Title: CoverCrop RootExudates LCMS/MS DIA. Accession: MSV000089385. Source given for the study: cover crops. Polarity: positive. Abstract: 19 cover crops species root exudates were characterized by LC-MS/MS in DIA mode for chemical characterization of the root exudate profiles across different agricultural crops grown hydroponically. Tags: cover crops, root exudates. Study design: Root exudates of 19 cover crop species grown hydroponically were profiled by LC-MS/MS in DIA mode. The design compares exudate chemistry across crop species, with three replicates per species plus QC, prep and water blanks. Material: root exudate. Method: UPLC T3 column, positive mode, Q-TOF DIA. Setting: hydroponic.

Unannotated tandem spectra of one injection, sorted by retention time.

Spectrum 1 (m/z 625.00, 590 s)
MZ	rel_int
84.9601	7
172.1699	100
173.1732	11
201.0467	19
207.0328	8
254.2482	33
279.0934	18
281.0516	11
302.2849	9
371.1636	8
383.2038	9
411.0934	51
412.0942	17
413.0919	11
427.2100	7
497.2723	10
515.2613	54
516.2643	15
522.3099	9
544.3196	8
566.3342	7
623.3046	8

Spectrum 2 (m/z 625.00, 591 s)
MZ	rel_int
84.9601	5
88.0762	6
98.9620	4
102.0916	5
172.1702	100
173.1735	12
201.0470	10
254.2485	34
255.2516	6
279.0945	11
281.0521	6
302.2848	6
319.2244	4
371.1652	5
383.2052	5
411.0939	29
412.0945	10
413.0941	7
415.2091	6
497.2735	7
515.2621	27
516.2656	7

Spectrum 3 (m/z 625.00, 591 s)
MZ	rel_int
84.9601	4
88.0761	6
98.9621	4
102.0917	5
172.1700	100
173.1734	11
201.0473	10
254.2483	32
255.2517	6
279.0942	9
281.0517	4
302.2847	6
371.1637	4
383.2039	4
411.0940	20
412.0940	7
413.0929	4
415.2094	6
497.2714	5
515.2618	16
516.2650	4
565.3478	4

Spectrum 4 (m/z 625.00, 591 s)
MZ	rel_int
84.9603	4
88.0761	6
98.9617	4
102.0919	5
172.1701	100
173.1736	11
201.0469	10
254.2485	35
255.2516	6
279.0944	10
302.2852	5
319.2248	4
371.1629	4
411.0942	18
412.0947	6
413.0928	4
415.2095	7
469.3511	4
497.2736	5
515.2623	14
516.2649	3
565.3454	4

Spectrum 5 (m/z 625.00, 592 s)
MZ	rel_int
84.9604	5
88.0762	6
98.9625	5
102.0921	5
172.1698	100
173.1727	11
201.0462	14
254.2487	36
255.2520	6
278.2473	5
279.0938	13
302.2837	5
319.2248	5
371.1622	5
383.2044	4
411.0940	18
412.0940	6
415.2096	8
469.3510	6
497.2726	7
515.2614	17
516.2644	5

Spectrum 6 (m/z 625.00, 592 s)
MZ	rel_int
84.9599	9
98.9616	8
172.1700	100
173.1733	11
201.0464	22
254.2480	34
278.2487	8
279.0941	23
301.0760	7
319.2238	9
371.1632	10
383.2040	6
411.0940	20
412.0949	7
415.2098	10
469.3509	6
497.2708	10
515.2615	27
516.2650	7
516.4416	7
609.3720	10
623.3049	9

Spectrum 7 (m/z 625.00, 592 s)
MZ	rel_int
84.9600	22
98.9619	19
100.0768	15
172.1697	100
201.0469	48
254.2490	37
278.2490	15
279.0942	52
301.0756	15
319.2248	21
355.2454	19
371.1624	20
383.2042	14
411.0947	26
475.3013	14
497.2722	19
498.4307	35
515.2614	51
516.4412	49
517.4442	18
609.3734	26
623.3048	16

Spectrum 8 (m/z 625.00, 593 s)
MZ	rel_int
84.9606	20
98.9613	18
100.0761	12
172.1701	33
201.0470	41
254.2478	12
278.2478	15
279.0937	44
301.0755	14
319.2238	18
355.2458	21
371.1636	19
383.2051	11
429.2259	11
497.2734	15
498.4303	65
499.4343	23
515.2612	37
516.4404	100
517.4443	37
609.3740	19
623.3039	12

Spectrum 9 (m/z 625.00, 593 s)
MZ	rel_int
84.9601	12
98.9617	12
100.0759	7
172.1698	6
201.0465	28
278.2483	10
279.0941	30
283.2244	6
301.0752	9
319.2247	12
355.2461	15
371.1632	13
383.2043	8
475.3054	8
476.3329	11
497.2736	10
498.4308	66
499.4338	20
515.2611	16
516.4413	100
517.4446	36
609.3732	8

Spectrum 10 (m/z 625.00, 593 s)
MZ	rel_int
84.9604	11
98.9619	11
100.0762	8
201.0471	28
278.2482	10
279.0940	29
283.2244	6
301.0758	10
319.2238	12
355.2451	11
371.1625	13
383.2033	7
475.3055	6
476.3337	21
477.3368	6
497.2720	10
498.4304	61
499.4352	21
515.2617	10
516.4412	100
517.4446	34
518.4494	6

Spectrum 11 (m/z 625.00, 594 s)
MZ	rel_int
84.9599	16
98.9618	16
100.0759	13
201.0466	35
210.1492	10
276.2329	8
278.2479	12
279.0940	38
282.2205	8
301.0756	12
319.2234	18
371.1626	18
383.2073	9
475.3060	10
476.3336	44
477.3379	12
497.2707	16
498.4303	62
499.4333	20
515.2624	10
516.4413	100
517.4437	33

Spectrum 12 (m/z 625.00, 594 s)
MZ	rel_int
84.9602	30
98.9619	29
100.0767	18
201.0468	59
210.1488	17
278.2475	22
279.0936	57
282.2217	15
290.2489	14
301.0749	19
319.2244	35
371.1630	32
399.2725	15
473.2907	16
475.3064	15
476.3335	77
477.3362	20
497.2723	27
498.4299	56
499.4324	20
516.4407	100
517.4443	31

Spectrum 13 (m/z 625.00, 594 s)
MZ	rel_int
84.9597	38
98.9620	41
100.0758	27
201.0467	98
228.2332	34
278.2489	38
279.0941	100
282.2220	22
301.0758	32
319.2244	52
327.2486	25
371.1641	47
399.2727	46
473.2918	24
475.3037	25
476.3340	87
477.3361	31
497.2733	40
498.4320	39
516.4415	70
545.2883	22
563.5046	23

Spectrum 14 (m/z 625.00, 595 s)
MZ	rel_int
84.9600	42
98.9617	40
100.0763	31
124.0877	20
201.0464	84
228.2322	63
278.2487	40
279.0941	100
282.2227	22
301.0754	29
319.2241	54
327.2507	38
371.1622	44
399.2715	86
409.2684	21
473.2921	23
475.3057	25
476.3334	52
497.2733	27
516.4407	29
545.2897	20
551.2833	26

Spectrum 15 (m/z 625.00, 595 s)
MZ	rel_int
84.9602	32
98.9619	31
100.0762	21
133.0871	19
201.0471	79
228.2329	100
278.2483	27
279.0939	70
301.0767	24
311.2952	18
319.2247	49
324.3261	21
327.2510	43
371.1633	36
399.2717	93
400.2761	21
409.2660	19
475.3068	18
476.3329	19
551.2822	24
563.5049	17
589.3138	22

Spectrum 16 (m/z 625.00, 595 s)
MZ	rel_int
84.9600	23
98.9616	23
100.0762	15
133.0877	15
201.0468	54
228.2328	100
229.2358	15
278.2488	23
279.0941	54
301.0756	18
311.2937	17
319.2243	38
324.3269	27
327.2508	43
371.1621	24
399.2722	82
400.2758	16
409.2648	15
475.3057	13
519.3336	13
551.2839	18
589.3147	24

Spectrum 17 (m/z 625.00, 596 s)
MZ	rel_int
84.9602	21
98.9614	22
100.0759	15
201.0467	57
228.2332	100
229.2360	17
278.2486	21
279.0939	55
290.2480	13
301.0760	19
311.2952	13
319.2242	38
324.3262	31
327.2495	41
371.1631	21
399.2710	60
400.2745	12
409.2679	14
533.2523	14
551.2833	15
557.2740	12
589.3152	23

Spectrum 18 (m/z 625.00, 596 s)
MZ	rel_int
84.9600	25
98.9615	25
100.0757	16
105.0704	18
133.0862	15
201.0465	57
228.2328	100
268.2063	19
278.2477	26
279.0941	57
301.0757	20
319.2238	49
324.3259	39
327.2505	43
371.1623	22
399.2713	45
409.2668	20
519.3304	16
533.2512	19
551.2836	16
563.3575	16
589.3167	26

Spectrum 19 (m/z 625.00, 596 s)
MZ	rel_int
84.9602	38
98.9620	42
100.0759	28
105.0707	32
133.0866	28
201.0468	92
228.2328	100
268.2058	40
278.2484	43
279.0943	95
301.0760	27
319.2242	82
324.3263	51
327.2498	52
371.1627	31
399.2724	38
409.2666	37
443.2968	46
504.2697	28
533.2507	29
551.2827	28
589.3129	25

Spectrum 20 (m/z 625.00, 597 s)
MZ	rel_int
84.9596	37
98.9618	43
105.0703	47
133.0867	30
201.0469	99
228.2328	60
268.2059	53
278.2483	42
279.0940	100
301.0760	32
319.2250	92
324.3265	32
327.2499	36
371.1640	32
409.2669	38
443.2975	94
482.2549	28
497.2716	25
504.2686	34
526.2825	42
548.2952	32
551.2826	30

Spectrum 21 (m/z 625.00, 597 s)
MZ	rel_int
84.9598	25
98.9623	31
100.0763	19
105.0701	40
133.0861	19
201.0470	60
268.2061	41
278.2489	30
279.0948	66
301.0759	19
319.2253	63
327.2510	26
371.1644	21
409.2657	24
443.2982	100
444.3011	20
497.2716	19
504.2679	27
526.2809	35
548.2947	34
551.2845	23
570.3087	25

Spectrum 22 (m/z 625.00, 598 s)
MZ	rel_int
84.9600	22
98.9617	22
105.0700	37
133.0869	22
201.0469	49
268.2062	40
278.2477	22
279.0938	53
319.2246	47
327.2523	20
371.1643	19
409.2653	21
443.2977	100
444.3019	22
504.2686	21
526.2823	33
526.7843	19
548.2949	35
548.7953	18
551.2830	18
570.3079	32
592.3198	24

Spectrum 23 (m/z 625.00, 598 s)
MZ	rel_int
84.9604	25
98.9615	30
105.0704	47
133.0863	25
201.0465	58
268.2062	46
278.2481	27
279.0945	63
319.2251	54
324.3271	37
327.2504	24
409.2662	23
443.2976	100
444.3030	25
526.2807	28
548.2955	41
548.7972	26
570.3100	48
570.8096	25
592.3226	39
592.8224	25
614.3337	34

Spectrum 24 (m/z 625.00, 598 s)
MZ	rel_int
84.9600	28
98.9619	28
105.0702	41
133.0860	24
201.0470	57
268.2062	45
278.2484	26
279.0942	66
319.2241	45
324.3263	100
371.2766	33
409.2658	25
443.2977	68
481.2967	27
487.3239	39
527.2668	29
548.2947	33
570.3073	41
570.8098	24
592.3215	40
592.8233	28
614.3340	39

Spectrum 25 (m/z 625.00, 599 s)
MZ	rel_int
98.9616	14
105.0700	20
133.0862	12
201.0466	26
268.2062	16
278.2474	12
279.0937	27
319.2244	14
324.3261	100
325.3296	23
371.1631	12
371.2765	19
409.2661	12
443.2977	17
487.3235	36
507.3824	17
527.2622	20
529.3629	22
548.2955	12
570.3076	14
592.3201	17
614.3332	18

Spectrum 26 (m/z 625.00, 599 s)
MZ	rel_int
98.9622	7
105.0703	13
133.0870	8
201.0471	18
268.2063	7
278.2482	8
279.0939	16
319.2241	8
324.3263	100
325.3297	22
339.1596	9
371.1637	8
371.2765	11
409.2652	7
487.3237	31
488.3275	8
507.3821	17
527.2637	17
529.3634	22
540.4412	8
570.3076	7
614.3340	9

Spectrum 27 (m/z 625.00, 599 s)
MZ	rel_int
105.0704	14
133.0858	7
201.0464	14
206.0467	7
278.2480	7
279.0941	14
324.3264	100
325.3291	21
339.1586	12
371.1633	11
371.2758	7
482.2562	7
487.3241	29
488.3283	8
504.2683	8
507.3824	17
526.2825	8
527.2643	16
529.3635	23
530.3664	7
531.3514	13
548.2953	7

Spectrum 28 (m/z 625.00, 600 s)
MZ	rel_int
105.0704	21
201.0471	16
227.2007	9
278.2484	8
279.0941	18
324.3265	100
325.3294	22
333.1409	10
339.1587	22
371.1634	17
482.2564	11
487.3242	27
504.2692	16
504.7715	9
507.3825	19
526.2825	17
526.7851	10
527.2665	18
529.3638	23
531.3512	26
548.2958	14
570.3080	12

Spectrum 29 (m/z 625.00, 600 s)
MZ	rel_int
105.0702	78
201.0466	41
227.2007	30
279.0938	41
324.3264	100
333.1407	27
339.1582	71
371.1630	58
487.3253	25
504.2696	45
526.2816	66
526.7837	37
527.2733	32
531.3505	96
548.2943	70
548.7963	41
570.3091	62
570.8110	40
575.3760	34
592.3210	45
592.8234	30
614.3339	32

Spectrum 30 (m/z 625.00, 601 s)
MZ	rel_int
105.0703	100
201.0466	48
227.2009	42
279.0938	50
324.3266	47
333.1406	35
339.1582	85
371.1636	82
415.3029	33
504.2693	42
526.2820	74
526.7838	40
531.3506	98
548.2947	91
548.7975	52
570.3081	87
570.8099	56
575.3762	71
592.3223	72
592.8237	49
614.3344	61
614.8358	37

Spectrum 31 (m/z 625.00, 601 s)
MZ	rel_int
105.0702	89
201.0467	41
227.2006	42
279.0939	43
333.1414	30
339.1581	73
365.1460	32
371.1631	85
415.3044	34
526.2816	49
526.7833	28
531.3506	67
548.2960	71
548.7975	44
570.3083	88
570.8103	54
575.3770	100
576.3807	32
592.3215	83
592.8231	52
614.3340	65
614.8359	45

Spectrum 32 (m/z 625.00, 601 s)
MZ	rel_int
105.0704	66
201.0469	34
227.2008	44
279.0936	37
333.1405	24
339.1587	56
365.1464	33
371.1630	83
415.3034	23
526.2818	25
531.3498	31
548.2950	45
548.7959	26
570.3085	60
570.8092	38
575.3768	100
576.3805	29
592.3214	63
592.8233	43
614.3345	64
614.8351	41
619.4019	51

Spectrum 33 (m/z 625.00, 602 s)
MZ	rel_int
105.0706	56
201.0466	33
227.2010	49
232.1696	22
279.0937	38
333.1407	21
339.1584	50
365.1454	38
371.1632	100
372.1666	19
424.1453	21
548.2954	28
570.3073	41
570.8110	25
575.3765	99
576.3796	30
592.3218	56
592.8226	31
614.3342	57
614.8361	33
619.4025	91
620.4067	28

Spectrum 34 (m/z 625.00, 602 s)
MZ	rel_int
105.0705	33
201.0470	32
227.2010	46
279.0943	33
333.1409	14
339.1582	34
365.1456	33
371.1632	94
372.1667	17
406.1728	14
424.1466	20
459.3283	16
483.3687	14
570.3082	20
575.3770	54
576.3802	16
592.3211	26
592.8223	15
614.3345	31
614.8350	19
619.4033	100
620.4062	31

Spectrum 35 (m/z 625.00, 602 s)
MZ	rel_int
98.9617	13
105.0706	19
133.0877	11
201.0471	30
227.2008	46
278.2481	12
279.0938	29
333.1406	12
339.1582	28
365.1460	37
371.1635	100
372.1667	19
406.1723	16
424.1445	20
459.3294	22
483.3682	29
575.3759	28
592.3209	13
614.3350	18
614.8375	11
619.4026	100
620.4059	32

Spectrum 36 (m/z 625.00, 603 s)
MZ	rel_int
98.9620	12
105.0701	10
201.0469	28
227.2013	47
278.2488	13
279.0942	31
339.1579	18
365.1457	37
371.1633	100
372.1668	19
390.1960	10
406.1734	15
424.1458	22
429.2251	11
443.2398	12
459.3296	23
483.3684	48
484.3715	13
551.2829	11
575.3762	11
619.4036	75
620.4056	24

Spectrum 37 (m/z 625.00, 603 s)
MZ	rel_int
98.9618	13
201.0468	27
227.2012	46
278.2480	11
279.0938	27
290.2491	9
339.1589	15
365.1461	36
371.1628	100
372.1669	18
406.1717	14
424.1446	19
429.2248	14
443.2395	15
459.3288	19
483.3681	57
484.3706	15
503.3544	10
551.2830	15
615.3159	10
619.4022	42
620.4050	12

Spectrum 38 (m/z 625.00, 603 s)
MZ	rel_int
98.9618	14
201.0470	32
227.2010	44
278.2476	12
279.0939	32
339.1591	11
365.1457	38
371.1632	100
372.1660	20
406.1732	14
424.1465	21
426.1412	10
429.2236	13
443.2398	19
459.3290	12
483.3678	52
484.3719	15
503.3542	16
529.2769	10
551.2828	17
615.3137	15
619.4021	21

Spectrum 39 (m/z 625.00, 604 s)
MZ	rel_int
98.9619	15
131.0863	12
201.0469	31
227.2008	37
278.2484	12
279.0944	33
290.2485	11
301.0763	10
365.1459	34
371.1628	100
372.1678	20
406.1733	12
424.1455	18
429.2251	13
443.2399	25
483.3683	38
484.3705	10
503.3553	19
527.2619	15
529.2768	11
551.2814	19
615.3141	16

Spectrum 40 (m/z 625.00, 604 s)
MZ	rel_int
84.9600	11
98.9616	15
131.0853	12
201.0466	34
227.2010	34
278.2478	14
279.0932	33
290.2471	11
301.0758	10
365.1453	35
371.1627	100
372.1662	19
406.1721	11
424.1453	18
429.2257	11
443.2393	24
483.3681	23
503.3545	20
527.2615	24
529.2746	11
551.2828	20
615.3142	18

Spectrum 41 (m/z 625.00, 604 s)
MZ	rel_int
84.9602	12
98.9616	17
131.0849	14
201.0473	33
227.2009	27
278.2477	13
279.0938	37
290.2486	12
301.0755	11
365.1463	37
371.1632	100
372.1667	18
406.1716	11
424.1453	19
443.2375	29
483.3672	12
503.3542	17
527.2615	37
529.2761	12
547.3795	16
551.2822	20
615.3148	17

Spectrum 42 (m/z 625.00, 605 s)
MZ	rel_int
84.9603	12
98.9614	16
131.0856	10
201.0467	34
227.2001	19
278.2478	16
279.0938	37
290.2482	12
301.0757	13
365.1454	34
371.1626	100
372.1660	17
424.1455	18
443.2379	31
477.2828	12
503.3560	12
527.2616	49
528.2650	13
529.2742	12
547.3807	23
551.2820	17
615.3154	17

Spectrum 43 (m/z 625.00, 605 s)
MZ	rel_int
84.9598	12
98.9613	17
100.0760	12
201.0465	30
227.2013	17
278.2481	17
279.0933	36
365.1457	34
371.1631	100
372.1661	17
424.1448	15
443.2024	12
443.2215	11
443.2402	21
477.2825	12
527.2606	55
528.2645	15
529.2718	12
547.3803	23
551.2819	16
591.4055	13
615.3135	20

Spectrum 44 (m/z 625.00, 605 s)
MZ	rel_int
84.9601	13
98.9618	18
201.0467	40
227.2004	12
278.2484	15
279.0939	43
341.2665	12
365.1463	35
371.1633	100
372.1655	16
424.1453	16
443.2018	15
443.2215	16
443.2423	20
477.2827	12
527.2615	64
528.2641	20
529.2757	12
547.3806	20
551.2852	17
591.4059	17
615.3142	20

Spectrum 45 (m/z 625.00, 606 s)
MZ	rel_int
84.9603	14
98.9617	20
184.0739	15
201.0463	40
278.2482	16
279.0940	42
341.2667	18
365.1455	39
371.1628	100
372.1664	21
424.1447	18
443.2036	25
443.2234	21
443.2435	16
477.2814	13
515.2617	14
527.2610	81
528.2654	23
547.3806	12
551.2832	19
591.4085	23
615.3148	18

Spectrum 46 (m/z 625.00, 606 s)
MZ	rel_int
84.9602	13
98.9617	19
100.0767	13
184.0739	17
201.0469	38
264.2325	14
278.2493	18
279.0938	37
301.0767	12
341.2668	21
365.1459	40
371.1629	100
372.1658	17
424.1450	16
443.2044	28
443.2230	33
443.2434	16
527.2615	97
528.2651	27
551.2827	21
591.4072	23
615.3126	16

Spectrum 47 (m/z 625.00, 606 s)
MZ	rel_int
84.9600	13
98.9616	17
100.0762	11
184.0739	14
201.0463	37
264.2327	13
278.2478	16
279.0938	41
290.2488	12
341.2658	23
365.1456	37
371.1631	100
372.1654	16
424.1448	13
443.2075	52
443.2383	25
521.3077	13
527.2615	95
528.2651	25
551.2814	23
591.4088	17
615.3137	16

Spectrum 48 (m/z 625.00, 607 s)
MZ	rel_int
84.9598	12
98.9618	19
100.0763	12
201.0472	44
278.2483	16
279.0944	42
290.2479	11
301.0759	11
341.2657	27
365.1467	43
371.1628	100
372.1663	18
424.1459	16
443.2125	73
444.2114	13
521.3080	14
527.2619	91
528.2652	27
529.2712	11
551.2830	22
591.4063	12
615.3130	14

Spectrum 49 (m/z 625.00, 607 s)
MZ	rel_int
84.9603	14
98.9619	21
100.0765	13
201.0468	42
278.2489	15
279.0938	44
290.2479	11
301.0754	12
341.2671	31
365.1458	36
371.1634	100
372.1672	18
424.1467	15
443.2047	43
443.2218	37
443.2473	10
444.2137	14
521.3067	14
527.2621	83
528.2650	23
551.2838	20
615.3135	15

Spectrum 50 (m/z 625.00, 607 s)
MZ	rel_int
84.9601	15
98.9618	22
100.0763	13
201.0473	43
278.2482	16
279.0936	44
290.2488	13
301.0763	13
341.2665	33
365.1452	36
371.1631	100
372.1665	17
424.1457	14
443.2112	71
443.2452	11
473.2866	11
521.3094	16
527.2617	78
528.2651	22
529.2739	10
551.2821	16
615.3130	15

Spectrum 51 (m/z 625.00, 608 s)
MZ	rel_int
84.9599	12
98.9620	22
100.0760	12
133.1005	15
173.1321	12
201.0468	38
278.2479	17
279.0934	42
290.2486	12
301.0761	13
341.2665	32
365.1454	36
371.1629	100
372.1662	17
424.1448	15
443.2103	59
443.2437	12
521.3089	15
527.2610	70
528.2651	21
551.2829	12
615.3121	15

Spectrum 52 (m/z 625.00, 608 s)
MZ	rel_int
84.9595	13
98.9616	20
100.0767	14
131.0857	16
133.1010	21
173.1324	16
201.0468	40
278.2484	15
279.0938	47
301.0759	13
341.2659	31
365.1460	37
371.1629	100
372.1658	19
424.1454	13
443.2047	36
443.2228	19
516.3317	16
521.3071	13
527.2610	64
528.2644	20
615.3140	16

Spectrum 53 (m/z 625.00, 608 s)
MZ	rel_int
84.9599	14
98.9619	21
100.0758	13
131.0860	16
133.1011	22
173.1325	18
201.0465	36
278.2481	15
279.0940	41
290.2484	12
301.0750	11
341.2659	29
365.1464	37
371.1632	100
372.1655	18
424.1448	12
443.2064	30
516.3303	22
527.2620	62
528.2662	17
565.3358	13
615.3159	15

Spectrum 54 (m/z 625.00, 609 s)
MZ	rel_int
84.9604	13
98.9615	19
131.0851	13
133.1006	17
173.1327	16
201.0466	39
278.2480	16
279.0938	38
301.0765	12
341.2660	28
365.1456	37
371.1631	100
372.1667	17
375.2509	14
424.1467	14
443.2072	23
443.2415	13
516.3314	22
527.2615	54
528.2661	15
565.3366	12
615.3143	15

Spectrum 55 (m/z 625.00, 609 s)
MZ	rel_int
84.9601	13
98.9618	22
100.0765	12
201.0469	37
242.2490	13
278.2482	14
279.0941	39
290.2481	11
301.0757	12
341.2664	24
365.1451	36
371.1630	100
372.1667	18
375.2505	15
424.1444	11
443.2076	16
516.3312	18
527.2618	52
528.2646	15
529.2756	11
565.3347	13
615.3130	15

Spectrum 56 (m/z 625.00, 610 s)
MZ	rel_int
84.9602	13
98.9615	20
100.0764	11
201.0466	38
242.2469	12
278.2477	17
279.0940	46
290.2478	13
301.0757	12
341.2661	23
365.1454	40
371.1631	100
372.1660	18
375.2518	13
424.1460	12
443.2371	16
516.3327	14
527.2621	51
528.2635	13
529.2741	11
565.3342	11
615.3133	17

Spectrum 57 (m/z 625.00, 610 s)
MZ	rel_int
84.9598	14
98.9616	21
100.0761	12
201.0471	43
242.2477	12
278.2487	17
279.0943	43
290.2486	11
301.0761	14
341.2668	24
365.1463	36
371.1630	100
372.1670	17
375.2504	15
419.2769	13
424.1457	13
443.2379	16
463.3019	13
473.2871	10
527.2620	43
528.2650	11
615.3148	18

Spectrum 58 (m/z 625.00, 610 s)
MZ	rel_int
84.9598	16
98.9615	21
100.0761	13
201.0469	43
278.2490	17
279.0940	46
290.2486	11
301.0754	12
341.2663	21
365.1461	39
371.1633	100
372.1666	17
375.2497	14
419.2767	23
424.1456	12
443.2406	17
463.3026	14
507.3293	11
527.2616	37
529.3968	11
545.2727	12
615.3136	24

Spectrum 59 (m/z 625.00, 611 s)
MZ	rel_int
84.9603	15
98.9616	25
100.0762	14
201.0468	45
278.2482	18
279.0933	48
290.2485	12
301.0762	15
341.2660	22
365.1459	38
371.1635	100
372.1668	19
375.2511	13
419.2773	33
443.2390	22
463.3025	15
507.3284	15
527.2618	39
529.3968	24
542.4564	16
615.3137	32
616.3163	12

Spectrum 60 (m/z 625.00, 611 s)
MZ	rel_int
84.9597	17
98.9619	28
100.0755	15
201.0467	53
278.2487	18
279.0938	54
290.2491	15
301.0755	17
341.2656	20
365.1460	37
371.1631	100
372.1678	18
419.2779	45
443.2396	22
463.3024	17
507.3286	18
515.2615	16
527.2618	45
529.3974	28
542.4572	17
615.3135	40
616.3171	14

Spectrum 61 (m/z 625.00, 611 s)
MZ	rel_int
84.9603	19
98.9619	32
201.0467	48
278.2480	19
279.0939	53
290.2490	16
301.0770	16
341.2659	18
365.1458	33
371.1636	100
372.1663	18
419.2765	53
443.2410	25
463.3030	19
507.3296	21
515.2618	15
527.2618	65
528.2664	19
529.3959	28
551.3551	15
615.3140	48
616.3167	15

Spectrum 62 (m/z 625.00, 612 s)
MZ	rel_int
84.9600	22
98.9620	36
100.0760	19
187.1123	23
201.0466	67
278.2482	25
279.0939	66
290.2487	18
301.0763	23
365.1456	36
371.1644	97
419.2765	67
443.2403	32
463.3028	29
507.3285	25
515.2623	18
527.2612	100
528.2664	26
529.3969	26
551.3550	22
615.3142	58
616.3157	17

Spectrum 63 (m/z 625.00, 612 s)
MZ	rel_int
84.9599	21
98.9617	33
100.0764	20
187.1117	28
201.0472	54
278.2480	19
279.0944	52
290.2498	15
301.0764	16
365.1463	26
371.1646	87
419.2767	58
420.2815	16
443.2414	28
463.3035	45
507.3291	22
527.2618	100
528.2651	28
551.3544	21
595.3807	19
615.3143	49
616.3181	17
